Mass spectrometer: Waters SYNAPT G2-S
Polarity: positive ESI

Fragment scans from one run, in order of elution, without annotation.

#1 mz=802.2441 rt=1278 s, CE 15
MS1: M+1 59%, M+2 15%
112.8970;112
167.9357;109
186.9856;999
412.7270;135
470.9075;151
492.7685;125
500.2633;138
665.4197;222
702.4230;231
768.4427;125

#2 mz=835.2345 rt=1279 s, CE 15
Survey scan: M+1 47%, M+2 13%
147.0649;600
221.0847;999
266.9985;489
281.0477;698
282.0526;493
283.0478;933
343.0170;430
355.0674;560
356.0694;799
357.0666;885

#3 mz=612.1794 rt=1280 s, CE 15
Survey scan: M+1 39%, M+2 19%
222.0811;252
266.9997;663
267.9966;451
281.0517;322
282.0494;257
283.0496;381
355.0683;635
356.0663;722
357.0684;999
402.9784;353

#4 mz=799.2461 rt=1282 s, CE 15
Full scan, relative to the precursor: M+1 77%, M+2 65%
112.8960;865
372.7237;731
372.8219;792
434.9865;719
551.4379;719
612.0980;828
650.3361;779
674.2302;999
686.7895;682
769.4293;695

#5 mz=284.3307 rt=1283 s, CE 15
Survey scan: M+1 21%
145.0734;117
178.9650;105
195.9548;96
201.0490;91
207.9388;91
240.2323;139
250.9651;148
268.1035;122
268.9767;100
284.3295;999

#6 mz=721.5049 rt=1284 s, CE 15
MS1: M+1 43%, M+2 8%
109.0995;999
227.1988;574
327.0785;595
338.6951;617
379.7586;574
399.2095;701
466.4472;617
701.3522;617
705.4932;617
721.5126;850

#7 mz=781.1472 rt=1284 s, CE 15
269.2534;146
277.2527;138
400.9844;151
465.6970;151
469.4969;133
509.4549;292
517.5406;172
523.4673;133
601.5049;142
781.1497;999

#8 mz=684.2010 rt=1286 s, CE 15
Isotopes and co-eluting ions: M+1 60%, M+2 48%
147.0658;205
207.0336;440
221.0846;414
266.9987;284
341.0180;999
342.0135;211
343.0159;219
355.0695;420
429.0892;507
430.0891;262

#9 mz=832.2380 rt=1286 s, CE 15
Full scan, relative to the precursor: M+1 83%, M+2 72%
147.0662;188
207.0330;127
221.0848;443
267.0005;260
267.9998;133
281.0508;651
341.0208;137
355.0701;999
356.0699;279
357.0677;267

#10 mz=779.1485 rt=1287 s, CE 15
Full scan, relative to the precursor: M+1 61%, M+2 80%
171.1416;195
207.1465;178
210.2173;191
237.1308;204
237.2253;178
386.2117;244
414.3333;204
758.8900;169
779.1399;999
779.1560;870

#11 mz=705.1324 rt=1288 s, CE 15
112.8943;78
122.9397;151
244.2110;73
374.7425;88
376.2318;105
425.0001;83
469.3549;68
477.3574;100
573.4835;85
705.1322;999

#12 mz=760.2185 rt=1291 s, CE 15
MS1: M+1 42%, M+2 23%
147.0659;224
281.0521;999
282.0510;595
283.0491;460
326.9682;303
341.0177;491
342.0168;328
355.0690;227
430.0850;159
760.2213;160

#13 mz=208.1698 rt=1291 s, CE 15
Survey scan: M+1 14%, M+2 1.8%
162.0915;127
163.0982;55
176.1084;137
177.1152;180
178.1233;443
192.1387;876
193.1449;551
193.1672;53
194.1504;83
208.1697;999

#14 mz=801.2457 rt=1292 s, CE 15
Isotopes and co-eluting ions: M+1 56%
184.0744;683
243.1864;543
418.3679;491
517.4241;491
579.2714;491
592.5460;456
632.5573;648
666.4356;999
774.6567;666
795.5938;473

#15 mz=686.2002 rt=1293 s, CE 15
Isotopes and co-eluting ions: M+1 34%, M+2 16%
207.0328;576
221.0858;355
281.0527;404
341.0175;999
342.0161;848
343.0144;668
344.0146;294
356.0723;390
430.0883;343
431.0864;515

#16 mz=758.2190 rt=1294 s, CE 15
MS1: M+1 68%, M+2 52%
147.0652;240
207.0321;217
221.0834;246
281.0509;999
282.0486;157
326.9640;168
341.0179;439
355.0686;202
415.0345;160
503.1071;165

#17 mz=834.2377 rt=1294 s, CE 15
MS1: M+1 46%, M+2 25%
147.0646;351
221.0844;463
266.9982;425
281.0516;627
282.0510;427
283.0495;208
355.0700;999
356.0682;449
357.0660;473
834.2341;243

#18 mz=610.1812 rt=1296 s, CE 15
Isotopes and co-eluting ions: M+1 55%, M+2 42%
147.0656;210
221.0851;439
266.9986;446
281.0484;334
281.0548;311
355.0690;999
356.0701;259
357.0643;129
357.0706;158
400.9841;204

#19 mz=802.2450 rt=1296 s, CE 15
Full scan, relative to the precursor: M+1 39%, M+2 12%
144.9294;54
211.0450;999
227.1974;36
412.3128;78
488.1518;47
518.9755;43
548.4617;52
774.6567;37
777.2023;65
778.4914;62

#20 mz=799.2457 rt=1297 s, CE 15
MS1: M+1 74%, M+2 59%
110.9154;556
282.1468;679
480.9220;622
518.1970;999
579.1775;556
579.3890;509
606.5410;509
655.6125;594
743.4497;565
773.6473;688

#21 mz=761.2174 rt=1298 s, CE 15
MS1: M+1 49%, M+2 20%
147.0662;311
221.0834;262
222.0848;273
281.0500;999
282.0512;666
283.0472;838
341.0188;484
343.0130;342
432.0880;227
761.2125;250

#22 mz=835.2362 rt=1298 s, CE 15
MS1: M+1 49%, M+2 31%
147.0665;372
221.0830;493
222.0851;360
281.0512;509
282.0518;304
283.0503;718
355.0682;999
356.0675;344
357.0654;542
835.2424;310

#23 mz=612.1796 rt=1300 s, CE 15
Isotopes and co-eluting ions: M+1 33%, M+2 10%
221.0824;202
239.2953;211
267.9945;248
268.9967;195
281.0495;412
282.0531;340
283.0435;196
355.0696;999
356.0699;909
357.0682;727

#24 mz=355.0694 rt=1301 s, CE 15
250.9723;752
267.0020;716
267.9989;999
272.2210;460
296.2062;573
324.9887;606
326.9979;505
339.1838;932
341.0497;685
344.9688;528

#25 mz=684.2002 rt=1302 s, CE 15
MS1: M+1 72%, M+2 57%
147.0660;236
207.0319;337
221.0837;341
266.9991;248
281.0513;184
341.0172;999
342.0193;320
343.0146;174
355.0699;285
429.0871;511

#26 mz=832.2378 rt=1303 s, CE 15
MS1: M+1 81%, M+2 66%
147.0665;185
221.0834;543
222.0864;154
266.9960;292
281.0505;819
341.0176;364
355.0687;999
356.0710;355
357.0675;175
415.0346;203

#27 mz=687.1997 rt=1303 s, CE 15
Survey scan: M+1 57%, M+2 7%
207.0332;591
209.0298;368
341.0178;708
342.0189;800
343.0165;999
344.0160;336
355.0727;313
356.0670;553
431.0811;297
432.0851;408

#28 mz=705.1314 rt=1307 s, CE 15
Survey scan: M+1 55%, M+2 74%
179.0462;98
179.1043;117
281.0474;196
285.2696;98
353.1258;94
496.2671;106
590.0588;121
593.8629;137
612.5068;110
705.1249;999

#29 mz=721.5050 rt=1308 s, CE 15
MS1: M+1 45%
147.0453;723
184.0729;574
185.0630;851
299.0683;680
349.1550;871
425.3719;595
485.0302;999
587.4074;553
681.3412;680
701.5162;787

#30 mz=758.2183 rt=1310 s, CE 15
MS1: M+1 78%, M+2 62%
147.0654;191
207.0317;208
221.0836;191
266.9998;155
281.0506;999
282.0508;220
326.9640;216
341.0177;443
355.0703;172
415.0363;175

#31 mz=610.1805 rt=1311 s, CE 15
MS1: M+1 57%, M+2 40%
221.0832;429
266.9987;638
267.9969;169
281.0512;244
282.0514;225
326.9673;272
355.0693;999
356.0676;423
357.0689;209
400.9846;334

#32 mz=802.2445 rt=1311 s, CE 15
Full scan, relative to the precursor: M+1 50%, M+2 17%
259.2244;355
308.7854;368
372.0945;460
373.3672;999
389.3329;368
420.3163;999
524.8677;408
601.9955;394
625.3016;710
708.6556;670

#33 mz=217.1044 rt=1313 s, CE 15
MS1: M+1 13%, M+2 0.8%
128.0599;999
136.1015;903
148.1126;384
171.9291;288
172.0575;346
200.1189;288
203.1260;538

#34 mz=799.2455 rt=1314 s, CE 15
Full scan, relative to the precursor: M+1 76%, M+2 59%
278.8439;608
287.8095;999
517.7455;586
566.8264;760
568.3317;793
594.9390;597
665.3395;630
693.5637;706
714.5185;597
746.9536;836

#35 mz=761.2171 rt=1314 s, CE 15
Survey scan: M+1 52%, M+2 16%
147.0648;263
207.0338;273
221.0810;334
281.0509;999
282.0553;510
283.0463;896
283.0552;326
341.0176;423
343.0147;491
761.2172;273

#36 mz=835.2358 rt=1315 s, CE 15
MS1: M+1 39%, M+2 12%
223.0816;285
266.9993;486
281.0516;760
282.0519;545
283.0476;420
355.0699;975
356.0709;999
357.0680;690
358.0660;316
835.2458;254

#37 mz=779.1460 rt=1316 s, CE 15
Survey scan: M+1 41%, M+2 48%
120.9453;999
176.8758;66
184.0715;63
271.9373;83
452.7394;83
482.3858;65
509.4372;78
513.4138;80
779.1375;181
779.1521;446

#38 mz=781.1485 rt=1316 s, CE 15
350.7660;176
442.7181;199
509.4493;185
523.4656;199
544.5458;269
583.7977;176
589.4803;176
618.8437;199
781.1384;999
781.1547;962

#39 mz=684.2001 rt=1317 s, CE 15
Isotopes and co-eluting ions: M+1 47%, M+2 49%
147.0664;255
207.0318;304
221.0846;420
266.9995;336
281.0513;231
341.0166;999
342.0171;298
355.0689;347
429.0870;531
430.0897;192

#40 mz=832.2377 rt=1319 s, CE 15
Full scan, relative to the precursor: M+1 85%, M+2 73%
221.0839;403
266.9998;328
281.0512;747
282.0500;120
341.0144;154
341.0210;130
355.0688;999
356.0693;320
357.0685;157
832.2399;178

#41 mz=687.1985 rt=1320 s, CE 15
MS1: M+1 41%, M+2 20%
147.0668;353
221.0833;277
284.0476;250
341.0192;653
342.0179;423
343.0148;999
344.0135;363
357.0634;317
432.0873;502
687.1949;270

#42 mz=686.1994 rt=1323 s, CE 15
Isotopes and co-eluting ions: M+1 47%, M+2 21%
207.0324;586
221.0854;820
266.9983;372
281.0502;299
341.0174;999
342.0187;953
343.0143;564
355.0699;303
430.0899;389
431.0855;457

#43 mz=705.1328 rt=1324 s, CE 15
112.8923;118
204.8587;156
290.2804;152
463.0749;114
523.4273;118
620.6066;190
655.0081;139
682.1563;152
696.2394;114
705.1300;999

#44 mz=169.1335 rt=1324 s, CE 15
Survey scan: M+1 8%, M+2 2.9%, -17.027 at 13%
123.0916;606
126.1124;678
127.0741;999
169.1345;714

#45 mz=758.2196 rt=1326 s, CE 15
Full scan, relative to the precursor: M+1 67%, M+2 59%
147.0658;244
207.0319;245
221.0845;275
281.0506;999
282.0521;200
326.9659;164
341.0138;287
341.0208;300
429.0886;225
758.2198;161

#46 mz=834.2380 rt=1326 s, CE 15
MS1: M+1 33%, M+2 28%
147.0669;164
221.0849;632
266.9980;403
281.0522;884
282.0494;268
283.0489;268
341.0175;291
355.0698;999
356.0700;461
357.0682;654

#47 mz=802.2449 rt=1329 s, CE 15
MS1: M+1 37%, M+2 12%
327.1825;706
350.2857;534
357.0634;982
491.2184;551
495.9684;482
499.3918;586
516.6623;620
588.4754;999
674.7303;603
770.8175;500

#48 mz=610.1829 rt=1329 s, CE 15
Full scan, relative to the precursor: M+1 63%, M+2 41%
147.0683;122
221.0836;545
267.0002;703
267.9988;114
281.0511;514
282.0513;149
355.0692;999
356.0706;293
357.0677;154
400.9809;127

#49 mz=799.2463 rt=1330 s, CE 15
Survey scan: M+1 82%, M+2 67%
117.1556;299
207.9326;350
232.0938;305
349.7317;999
458.4050;299
570.1572;446
653.5479;293
687.8702;339
712.9995;384
756.2848;293

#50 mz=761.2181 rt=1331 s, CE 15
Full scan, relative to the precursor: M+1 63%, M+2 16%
147.0652;219
281.0515;999
282.0491;423
283.0487;660
284.0471;212
341.0167;374
342.0179;268
343.0133;291
344.0130;229
357.0686;205

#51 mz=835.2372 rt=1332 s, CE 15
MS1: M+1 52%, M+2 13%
207.0338;323
221.0836;913
222.0857;378
267.0005;546
281.0499;647
282.0499;589
355.0691;999
356.0713;697
357.0704;547
358.0667;424

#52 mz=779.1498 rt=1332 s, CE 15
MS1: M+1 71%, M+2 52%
339.2875;64
372.6542;70
378.6816;77
434.3065;129
445.7477;79
523.4811;91
591.4570;102
641.5103;91
719.3289;77
779.1494;999

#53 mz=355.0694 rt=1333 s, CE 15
150.0925;278
155.0717;295
241.9428;321
250.9641;643
266.9947;788
323.1964;999
324.9847;721
339.1807;289
339.1880;267
341.0201;712

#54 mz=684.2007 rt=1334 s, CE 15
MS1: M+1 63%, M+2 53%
147.0654;206
207.0322;352
221.0836;418
266.9977;224
281.0511;222
341.0178;999
342.0189;313
343.0135;193
355.0691;350
429.0883;460

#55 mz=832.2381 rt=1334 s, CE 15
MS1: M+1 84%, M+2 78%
147.0654;224
207.0341;167
221.0849;351
266.9982;280
281.0506;661
282.0524;211
341.0181;190
355.0689;999
356.0710;284
400.9840;130

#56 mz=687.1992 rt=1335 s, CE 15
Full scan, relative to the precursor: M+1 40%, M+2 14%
207.0335;751
222.0850;436
266.9998;327
281.0490;334
341.0177;976
342.0195;687
343.0175;999
355.0692;409
357.0634;364
431.0868;735

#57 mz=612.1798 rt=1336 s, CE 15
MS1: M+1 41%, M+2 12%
221.0804;286
222.0855;292
223.0809;292
266.9984;379
268.0001;677
268.9953;826
281.0516;530
356.0681;757
357.0703;999
358.0683;477

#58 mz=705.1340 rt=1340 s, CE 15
285.7016;127
368.1805;98
392.2934;83
457.2256;64
466.8903;77
500.2485;87
536.2747;60
631.2782;74
699.3259;80
705.1324;999

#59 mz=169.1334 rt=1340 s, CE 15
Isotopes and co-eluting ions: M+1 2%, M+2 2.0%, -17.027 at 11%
101.0852;65
125.4189;999
169.1317;97

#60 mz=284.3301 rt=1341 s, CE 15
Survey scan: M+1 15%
108.0790;56
109.1014;56
135.1086;95
141.0300;47
222.9379;67
223.9361;51
228.0099;66
250.9697;289
251.9683;120
284.3316;999
